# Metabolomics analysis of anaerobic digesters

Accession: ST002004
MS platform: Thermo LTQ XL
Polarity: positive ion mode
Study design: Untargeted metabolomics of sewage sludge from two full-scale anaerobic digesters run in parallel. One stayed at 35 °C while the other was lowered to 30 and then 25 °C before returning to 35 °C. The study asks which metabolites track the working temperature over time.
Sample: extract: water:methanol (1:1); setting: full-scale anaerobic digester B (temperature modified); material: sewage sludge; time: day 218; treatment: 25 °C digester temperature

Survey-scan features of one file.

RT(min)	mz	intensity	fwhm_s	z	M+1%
5.24	141.032	8.4e3	11	-	-
5.24	114.893	8.4e3	17	-	-
5.25	103.955	8.2e3	15	-	-
5.27	164.110	3.2e5	5	-	-
5.27	269.101	7.9e3	5	-	-
5.28	512.415	8.1e3	40	-	-
5.30	59.060	4.1e5	11	1	1
5.30	144.982	2.4e5	43	-	-
5.30	111.066	3.9e4	38	1	16
5.30	274.266	2.6e4	25	-	-
5.31	81.044	1.0e4	34	-	-
5.31	364.091	9.0e3	38	-	-
5.31	184.928	8.2e3	22	-	-
5.31	235.913	7.7e3	26	-	-
5.33	288.110	5.6e4	126	1	17
5.33	205.118	1.1e4	23	-	-
5.33	526.431	1.0e4	9	-	-
5.33	66.149	7.9e3	58	-	-
5.34	83.060	2.9e4	8	-	-
5.36	274.259	1.1e4	22	-	-
5.36	300.965	8.9e3	16	-	-
5.37	60.044	2.8e5	8	-	-
5.37	496.178	9.7e3	13	-	-
5.39	294.154	9.1e3	11	-	-
5.41	275.271	9.6e3	12	-	-
5.42	164.110	4.3e5	11	1	4
5.44	152.060	1.1e4	6	-	-
5.44	233.915	1.0e4	15	-	-
5.45	101.071	9.9e4	50	-	-
5.45	81.988	6.3e4	68	-	-
5.45	274.289	1.3e4	24	-	-
5.45	59.061	8.1e3	24	-	-
5.45	187.144	7.6e3	12	-	-
5.47	513.203	6.1e4	32	1	21
5.47	274.279	4.1e4	12	1	15
5.47	274.268	3.7e4	23	-	-
5.47	272.258	1.5e4	39	-	-
5.47	503.376	1.4e4	5	-	-
5.47	331.046	1.3e4	28	-	-
5.47	228.092	1.2e4	23	-	-
5.47	113.047	1.2e4	14	-	-
5.48	339.141	1.1e5	28	1	14
5.48	274.266	4.2e4	9	-	-
5.48	200.902	2.1e4	67	-	-
5.48	228.102	1.8e4	11	-	-
5.48	228.093	1.6e4	6	-	-
5.48	288.117	1.3e4	26	-	-
5.48	82.052	9.4e3	27	-	-
5.50	140.001	2.7e4	28	-	-
5.50	152.053	1.7e4	8	-	-
5.50	371.052	1.3e4	35	-	-
5.50	229.095	1.0e4	40	-	-
5.51	83.060	2.5e4	17	-	-
5.51	317.030	1.0e4	13	-	-
5.51	394.352	8.9e3	5	-	-
5.51	468.389	7.7e3	8	-	-
5.53	111.066	3.3e4	22	-	-
5.53	198.923	1.1e4	27	-	-
5.53	114.091	9.9e3	6	-	-
5.53	231.251	8.9e3	19	-	-
5.53	437.163	8.8e3	31	-	-
5.54	228.103	1.7e4	14	-	-
5.54	113.047	1.6e4	9	-	-
5.54	457.194	1.6e4	11	-	-
5.54	228.093	1.5e4	6	-	-
5.54	286.121	1.3e4	33	-	-
5.56	274.286	1.3e4	31	-	-
5.57	268.098	2.2e4	24	-	-
5.59	553.209	2.3e4	14	-	-
5.59	390.037	1.5e4	18	-	-
5.59	80.993	1.3e4	27	-	-
5.59	275.271	1.1e4	9	-	-
5.60	287.117	8.8e4	33	-	-
5.60	152.053	1.7e4	7	-	-
5.60	372.347	1.1e4	27	-	-
5.60	113.071	1.1e4	36	-	-
5.60	255.005	8.7e3	8	-	-
5.60	373.050	8.5e3	29	-	-
5.60	112.016	8.1e3	38	-	-
5.60	274.142	7.6e3	35	-	-
5.60	222.097	7.5e3	10	-	-
5.62	60.044	3.0e5	19	-	-
5.62	181.028	2.5e4	33	-	-
5.62	274.282	2.5e4	14	-	-
5.62	268.097	2.1e4	6	-	-
5.62	153.053	1.2e4	28	-	-
5.62	269.101	1.1e4	14	-	-
5.63	288.253	1.4e4	9	-	-
5.63	319.303	1.1e4	16	-	-
5.63	103.955	7.8e3	15	-	-
5.68	88.075	1.8e5	16	-	-
5.68	69.044	1.7e5	40	-	-
5.68	113.047	1.6e4	9	-	-
5.68	326.066	1.1e4	39	-	-
5.69	276.281	2.9e4	16	-	-
5.69	228.103	9.6e3	8	-	-
5.69	267.172	8.0e3	5	-	-
5.71	379.147	5.3e4	31	1	24
5.71	153.060	5.0e4	34	-	-
5.71	152.054	2.3e4	17	-	-
5.71	165.109	1.8e4	23	-	-
5.71	105.042	1.6e4	25	-	-
5.71	268.052	1.2e4	28	-	-
5.71	230.102	1.0e4	11	-	-
5.71	184.928	8.2e3	11	-	-
5.72	101.071	1.4e5	17	-	-
5.72	250.080	2.4e4	23	-	-
5.72	168.933	1.1e4	31	-	-
5.72	113.071	1.0e4	20	-	-
5.75	266.054	1.3e5	28	1	8
5.75	95.019	8.2e3	12	-	-
5.77	454.346	1.5e5	26	1	16
5.77	495.194	7.1e4	20	1	23
5.77	254.175	3.7e4	25	1	21
5.77	126.066	1.3e4	18	-	-
5.77	285.083	1.1e4	16	-	-
5.77	242.113	7.8e3	42	-	-
5.78	324.070	1.3e5	90	1	11
5.78	286.151	4.8e4	28	-	-
5.78	83.060	2.3e4	7	-	-
5.78	112.053	1.9e4	18	-	-
5.78	472.186	1.3e4	22	-	-
5.78	535.200	1.1e4	32	-	-
5.78	263.009	7.6e3	8	-	-
5.80	105.042	1.4e4	14	-	-
5.80	526.430	1.0e4	90	-	-
5.80	145.985	7.5e3	7	-	-
5.83	60.044	3.0e5	5	-	-
5.83	471.182	5.9e4	29	-	-
5.83	319.304	2.3e4	18	-	-
5.83	307.063	1.8e4	23	-	-
5.83	529.198	1.3e4	29	-	-
5.83	395.142	1.3e4	8	-	-
5.83	79.990	1.0e4	8	-	-
5.84	104.992	3.5e4	14	-	-
5.84	112.895	2.9e4	48	-	-
5.84	152.959	1.8e4	21	-	-
5.84	453.325	9.3e3	24	-	-
5.84	184.928	8.0e3	21	-	-
5.86	101.071	1.6e5	5	-	-
5.87	491.298	2.2e5	15	1	23
5.87	190.012	6.4e4	25	-	-
5.87	308.058	1.6e4	13	-	-
5.87	114.892	1.2e4	38	-	-
5.89	290.086	3.2e4	18	-	-
5.89	511.188	2.0e4	16	-	-
5.89	152.059	1.9e4	14	-	-
5.89	124.087	1.2e4	6	-	-
5.89	59.059	1.1e4	20	-	-
5.89	183.062	1.0e4	24	-	-
5.89	164.106	8.7e3	11	-	-
5.89	286.107	8.7e3	6	-	-
5.90	244.093	4.1e5	30	1	6
5.90	64.015	3.9e5	13	-	-
5.90	511.395	5.4e4	18	1	27
5.90	246.242	1.9e4	30	-	-
5.92	318.300	1.1e5	25	-	-
5.92	498.401	9.4e3	16	-	-
5.92	267.172	8.3e3	19	-	-
5.93	266.074	1.4e4	21	-	-
5.95	306.060	2.0e5	23	-	-
5.95	476.306	1.7e4	20	-	-
5.95	113.071	1.2e4	26	-	-
5.96	60.044	2.5e5	6	-	-
5.99	88.075	1.2e5	23	-	-
5.99	326.378	1.1e5	9	1	21
5.99	143.081	8.8e3	24	-	-
6.01	326.157	1.4e4	13	-	-
6.02	362.326	8.5e3	15	-	-
6.04	287.116	4.8e4	20	-	-
6.04	111.066	2.3e4	17	-	-
6.04	286.310	1.8e4	13	-	-
6.04	247.210	8.7e3	34	-	-
6.04	394.353	8.4e3	19	-	-
6.04	139.914	7.6e3	13	-	-
6.05	101.071	2.8e5	12	-	-
6.05	96.922	1.9e4	5	-	-
6.05	325.072	1.1e4	27	-	-
6.05	378.321	9.9e3	30	-	-
6.05	98.919	8.6e3	15	-	-
6.07	104.992	4.7e4	7	-	-
6.07	120.966	2.9e4	10	-	-
6.07	124.086	2.2e4	15	-	-
6.07	83.060	2.0e4	21	-	-
6.07	244.263	1.5e4	23	-	-
6.08	104.992	2.5e4	13	-	-
6.08	165.109	2.3e4	10	-	-
6.08	398.341	8.1e3	12	-	-
6.10	282.048	5.0e4	26	-	-
6.10	111.066	1.8e4	7	-	-
6.10	268.099	1.1e4	6	-	-
6.10	164.107	1.0e4	15	-	-
6.10	81.044	7.9e3	30	-	-
6.11	64.015	2.3e5	7	-	-
6.11	176.139	2.1e4	19	-	-
6.11	151.096	7.9e3	7	-	-
6.13	356.388	2.6e4	7	-	-
6.13	332.331	2.6e4	8	-	-
6.13	487.177	2.2e4	17	1	23
6.13	270.315	1.6e4	11	-	-
6.13	302.146	1.1e4	18	-	-
6.13	302.268	7.7e3	12	-	-
6.18	333.334	7.6e3	7	-	-
6.19	101.071	3.4e5	9	-	-
6.19	302.305	3.9e4	10	1	23
6.19	165.113	3.5e4	24	-	-
6.19	496.420	8.6e3	19	-	-
6.19	288.289	8.0e3	21	-	-
6.21	304.299	4.3e5	7	1	15
6.21	123.091	9.6e4	30	-	-
6.21	165.109	2.8e4	5	-	-
6.21	260.222	7.7e3	22	-	-
6.22	406.202	7.6e4	47	1	32
6.22	340.357	1.2e4	4	-	-
6.22	243.287	9.3e3	11	-	-
6.24	79.989	3.1e5	33	-	-
6.24	435.250	9.3e3	19	-	-
6.24	102.074	7.9e3	5	-	-
6.25	136.940	1.6e4	36	-	-
6.27	400.356	1.2e4	11	-	-
6.28	274.309	1.2e4	4	-	-
6.28	275.145	1.0e4	5	-	-
6.28	242.235	8.1e3	17	-	-
6.30	274.331	1.1e4	10	-	-
6.30	274.214	1.1e4	5	-	-
6.31	274.258	5.9e4	18	-	-
6.31	274.301	2.6e4	22	-	-
6.34	275.284	2.7e4	15	-	-
6.34	273.223	8.9e3	15	-	-
6.36	573.555	1.3e4	7	-	-
6.36	223.074	9.0e3	25	-	-
6.37	60.044	3.0e5	15	-	-
6.37	287.116	4.0e4	11	-	-
6.37	274.240	2.0e4	22	-	-
6.37	274.229	1.9e4	9	-	-
6.37	274.307	1.9e4	22	-	-
6.37	274.225	1.3e4	13	-	-
6.37	274.323	1.2e4	17	-	-
6.37	503.376	9.7e3	38	-	-
6.37	274.221	8.7e3	10	-	-
6.37	207.159	8.5e3	44	-	-
6.39	300.289	2.0e5	11	1	15
6.39	275.262	9.6e3	15	-	-
6.40	274.267	1.8e5	17	1	31
6.40	274.281	1.6e5	15	1	14
6.40	274.279	1.4e5	26	1	16
6.40	358.342	6.6e4	13	1	24
6.40	274.339	3.1e4	18	-	-
6.40	274.298	2.8e4	8	2	24
6.40	268.097	1.6e4	19	-	-
6.40	391.353	1.3e4	15	-	-
6.40	256.257	1.0e4	25	-	-
6.40	113.153	9.5e3	15	-	-
6.42	274.291	3.8e4	20	1	26
6.42	274.209	3.3e4	19	-	-
6.42	112.050	2.6e4	23	-	-
6.42	368.425	2.6e4	11	-	-
6.42	165.113	2.4e4	16	-	-
6.42	112.888	1.5e4	23	-	-
6.42	262.237	1.1e4	8	-	-
6.42	274.825	9.2e3	11	-	-
6.43	101.071	4.0e5	13	-	-
6.43	274.262	5.3e4	4	1	27
6.43	274.295	3.7e4	6	-	-
6.43	274.250	2.7e4	15	-	-
6.43	274.320	8.7e3	12	-	-
6.43	275.145	7.8e3	4	-	-
6.45	274.289	6.9e4	13	1	14
6.45	275.288	9.2e3	10	-	-
6.45	463.302	9.2e3	5	-	-
6.45	545.524	8.1e3	7	-	-
6.46	199.180	8.3e3	35	-	-
6.48	101.071	3.7e5	4	-	-
6.48	274.296	3.0e4	21	-	-
6.48	274.208	2.9e4	19	-	-
6.48	247.246	1.5e4	17	-	-
6.48	590.425	1.3e4	121	-	-
6.48	242.237	1.2e4	22	-	-
6.48	318.279	1.1e4	13	-	-
6.48	274.316	7.7e3	5	-	-
6.49	284.098	3.0e5	24	1	7
6.49	272.258	2.1e5	12	1	15
6.49	330.311	7.9e4	12	1	18
6.49	322.054	4.6e4	33	-	-
6.49	287.116	3.4e4	5	-	-
6.49	520.331	1.7e4	37	-	-
6.49	342.373	1.2e4	11	-	-
6.49	318.292	1.0e4	13	-	-
6.49	82.052	8.1e3	6	-	-
6.51	152.056	9.9e4	16	-	-
6.51	306.081	1.8e4	16	-	-
6.51	286.118	1.3e4	17	-	-
6.54	60.044	3.1e5	10	-	-
6.54	567.328	8.7e3	23	-	-
6.55	275.271	2.8e4	5	-	-
6.55	258.243	2.6e4	8	-	-
6.57	246.242	1.3e5	18	-	-
6.57	274.287	2.7e4	14	-	-
6.57	325.071	1.0e4	15	-	-
6.58	284.331	1.8e4	10	-	-
6.58	164.106	1.3e4	6	-	-
6.61	274.268	9.3e4	14	-	-
6.61	300.201	7.6e3	16	-	-
6.61	391.353	7.5e3	5	-	-
6.63	242.284	1.4e5	33	1	15
6.63	274.260	3.5e4	6	-	-
6.63	258.279	2.2e4	29	1	30
6.63	120.966	1.3e4	33	-	-
6.66	362.326	4.5e4	20	-	-
6.66	320.294	1.6e4	14	-	-
6.66	274.238	1.2e4	9	-	-
6.66	267.172	8.0e3	23	-	-
6.67	165.109	3.0e4	14	-	-
6.67	81.987	1.4e4	25	-	-
6.67	207.159	8.3e3	29	-	-
6.70	60.044	3.1e5	12	-	-
6.70	358.368	2.2e4	37	-	-
6.70	325.227	1.9e4	8	-	-
6.70	111.066	1.5e4	25	-	-
6.70	114.091	1.4e4	17	-	-
6.70	363.329	1.3e4	18	-	-
6.73	328.321	2.6e4	31	-	-
6.73	564.357	1.7e4	13	-	-
6.73	313.154	1.4e4	15	-	-
6.73	256.299	8.8e3	9	-	-
6.75	64.015	1.8e5	38	-	-
6.75	228.268	5.8e4	10	1	14
6.75	214.253	5.4e4	10	1	13
6.75	330.336	4.2e4	23	-	-
6.75	112.895	2.0e4	23	-	-
6.75	83.060	1.2e4	8	-	-
6.75	303.308	9.3e3	33	-	-
6.75	155.154	7.9e3	5	-	-
6.76	411.321	9.1e3	12	-	-
6.76	429.318	7.8e3	17	-	-
6.78	218.211	8.3e4	12	1	15
6.78	117.113	1.7e4	14	-	-
6.78	288.289	7.7e3	9	-	-
6.79	60.044	3.3e5	4	1	1
6.79	356.352	2.1e4	34	-	-
6.81	247.209	2.6e4	14	-	-
6.81	496.420	7.8e3	7	-	-
6.82	165.109	5.5e4	14	-	-
6.84	176.139	2.8e4	19	-	-
6.84	153.090	1.2e4	18	-	-
6.84	344.167	8.8e3	19	-	-
6.85	123.091	2.5e5	23	-	-
6.85	200.237	1.6e5	6	1	11
6.85	246.206	1.5e5	31	-	-
6.85	118.086	6.6e4	27	-	-
6.87	60.044	3.6e5	7	-	-
6.87	79.989	3.1e5	10	-	-
6.87	262.201	1.6e4	21	-	-
6.87	96.921	1.1e4	18	-	-
6.87	288.117	8.5e3	10	-	-
6.87	399.357	7.7e3	18	-	-
6.88	88.075	6.8e4	48	-	-
6.88	372.347	2.5e4	20	-	-
6.88	260.258	2.0e4	11	-	-
6.88	170.128	1.0e4	13	-	-
6.90	81.987	2.0e4	13	-	-
6.90	69.044	1.8e4	13	-	-
6.90	503.376	1.3e4	68	-	-
6.91	186.221	1.2e5	8	1	9
6.91	325.072	9.3e3	26	-	-
6.91	105.042	8.7e3	19	-	-
6.93	324.277	1.0e4	9	-	-
6.93	124.039	7.9e3	13	-	-
6.96	164.113	3.0e4	9	-	-
6.96	164.106	2.7e4	9	-	-
6.96	114.091	1.5e4	5	-	-
6.96	286.121	1.2e4	8	-	-
6.96	378.321	1.1e4	26	-	-
6.97	230.258	1.6e4	5	-	-
6.97	378.239	8.2e3	11	-	-
6.99	60.044	3.7e5	9	-	-
6.99	191.129	1.2e4	13	-	-
6.99	567.328	1.1e4	13	-	-
6.99	507.327	9.9e3	13	-	-
7.00	608.383	1.2e4	17	-	-
7.02	165.109	5.4e4	6	-	-
7.03	267.172	8.6e3	4	-	-
7.05	334.295	7.1e4	11	1	24
7.05	268.096	1.5e4	8	-	-
7.05	394.352	8.9e3	56	-	-
7.05	178.125	8.7e3	6	-	-
7.06	64.015	1.4e5	4	-	-
7.06	230.252	2.2e4	7	-	-
7.06	739.570	8.8e3	11	-	-
7.06	704.503	8.1e3	6	-	-
7.08	202.216	1.9e4	9	-	-
7.09	60.044	3.3e5	4	-	-
7.09	274.237	1.6e4	38	-	-
7.09	114.893	1.1e4	6	-	-
7.09	81.044	1.1e4	52	-	-
7.09	326.066	8.6e3	17	-	-
7.09	302.269	8.3e3	13	-	-
7.09	382.028	8.1e3	19	-	-
7.11	370.295	1.6e4	27	-	-
7.11	455.347	9.6e3	13	-	-
